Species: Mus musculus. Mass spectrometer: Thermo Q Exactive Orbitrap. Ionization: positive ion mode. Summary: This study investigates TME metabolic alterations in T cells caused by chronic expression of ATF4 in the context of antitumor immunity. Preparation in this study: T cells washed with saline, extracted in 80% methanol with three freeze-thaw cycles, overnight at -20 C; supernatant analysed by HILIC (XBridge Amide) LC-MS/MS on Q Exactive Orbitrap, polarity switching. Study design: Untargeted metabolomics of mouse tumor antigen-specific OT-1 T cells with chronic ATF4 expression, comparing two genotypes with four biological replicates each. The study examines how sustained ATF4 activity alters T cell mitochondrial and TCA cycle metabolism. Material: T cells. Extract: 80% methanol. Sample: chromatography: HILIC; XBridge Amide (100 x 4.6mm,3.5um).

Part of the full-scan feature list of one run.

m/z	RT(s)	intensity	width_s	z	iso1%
369.2262	206	2.7e4	9	-	-
566.5860	206	2.7e4	9	-	-
99.0553	206	2.5e4	17	-	-
122.0964	208	2.8e5	14	1	9
233.1494	208	2.6e5	5	-	-
215.1390	208	1.5e5	10	-	-
449.1479	208	1.5e5	7	-	-
271.1053	208	1.1e5	7	-	-
336.2014	208	8.0e4	9	-	-
324.2011	208	7.8e4	9	-	-
142.0863	208	5.7e4	9	-	-
313.2371	208	5.2e4	16	-	-
343.2113	208	5.2e4	7	-	-
158.1176	208	5.0e4	19	-	-
325.2002	208	3.7e4	7	-	-
225.1232	208	3.3e4	17	-	-
231.1433	208	3.2e4	22	-	-
188.1757	208	3.1e4	14	-	-
130.0652	208	3.1e4	14	-	-
339.1199	208	3.0e4	16	-	-
374.2167	208	2.9e4	17	-	-
253.1435	208	2.5e4	14	-	-
212.1490	208	2.1e4	17	-	-
219.1127	209	3.6e5	9	-	-
244.1907	209	1.9e5	7	-	-
132.0968	209	1.6e5	39	-	-
330.2635	209	1.6e5	12	1	25
293.1857	209	1.3e5	7	-	-
251.1853	209	1.2e5	7	-	-
211.1328	209	9.9e4	12	-	-
183.1015	209	7.8e4	9	-	-
316.3205	209	7.7e4	9	-	-
172.1331	209	7.4e4	16	-	-
218.1750	209	6.8e4	7	-	-
744.5521	209	6.4e4	9	-	-
351.1930	209	5.2e4	14	-	-
218.1386	209	4.8e4	7	-	-
742.5356	209	4.3e4	10	-	-
166.0789	209	3.1e4	14	-	-
160.0756	209	2.9e4	7	-	-
402.2481	209	2.9e4	17	-	-
292.1754	209	2.5e4	7	-	-
246.1699	211	1.5e5	9	-	-
164.0740	211	1.3e5	5	-	-
229.1433	211	9.7e4	9	-	-
267.0993	211	9.5e4	9	-	-
251.1641	211	5.7e4	9	-	-
728.6018	211	5.2e4	9	-	-
304.1752	211	3.9e4	17	-	-
173.1397	211	3.8e4	24	-	-
187.1441	211	3.7e4	9	-	-
174.1125	211	3.1e4	17	-	-
318.2273	211	2.8e4	14	-	-
178.1227	211	2.6e4	17	-	-
533.2351	211	2.4e4	7	-	-
112.1121	211	2.1e4	7	-	-
516.2084	213	4.8e5	10	1	27
288.2895	213	2.4e5	7	-	-
283.1174	213	1.7e5	26	-	-
434.7798	213	1.5e5	10	2	43
133.0317	213	5.7e4	36	-	-
264.1593	213	5.4e4	7	-	-
297.2421	213	5.3e4	10	-	-
868.5507	213	5.0e4	9	-	-
304.2116	213	4.9e4	14	-	-
114.0662	213	3.7e4	21	-	-
360.2376	213	2.8e4	19	-	-
250.1437	213	2.7e4	7	-	-
91.0583	213	2.6e4	22	-	-
214.1186	213	2.4e4	10	-	-
243.1828	214	3.4e5	12	2	32
474.2332	214	2.2e5	7	-	-
260.1678	214	1.5e5	7	-	-
230.1750	214	8.4e4	7	-	-
521.3352	216	3.0e5	16	1	26
468.1913	216	1.4e5	12	-	-
502.1927	216	8.4e4	7	-	-
882.5972	216	7.0e4	7	-	-
451.1647	216	4.9e4	9	-	-
83.0631	216	4.9e4	14	-	-
276.1804	216	4.6e4	16	-	-
208.1080	216	3.3e4	16	-	-
756.6315	216	2.4e4	7	-	-
858.5982	218	3.3e5	7	1	53
818.6038	218	2.9e5	7	1	57
328.1964	218	2.9e5	7	-	-
860.6139	218	2.3e5	7	1	55
856.5826	218	2.2e5	7	1	49
284.1702	218	1.5e5	7	-	-
666.5058	218	1.0e5	9	-	-
302.2323	218	7.9e4	14	-	-
237.1697	218	7.3e4	10	-	-
290.1959	218	3.7e4	9	-	-
649.6309	218	3.7e4	24	-	-
231.1127	218	3.7e4	19	-	-
183.0766	218	3.1e4	21	-	-
804.5524	220	3.0e5	7	-	-
766.5721	220	2.9e5	8	-	-
196.0969	220	2.8e5	8	-	-
820.6194	220	2.7e5	9	-	-
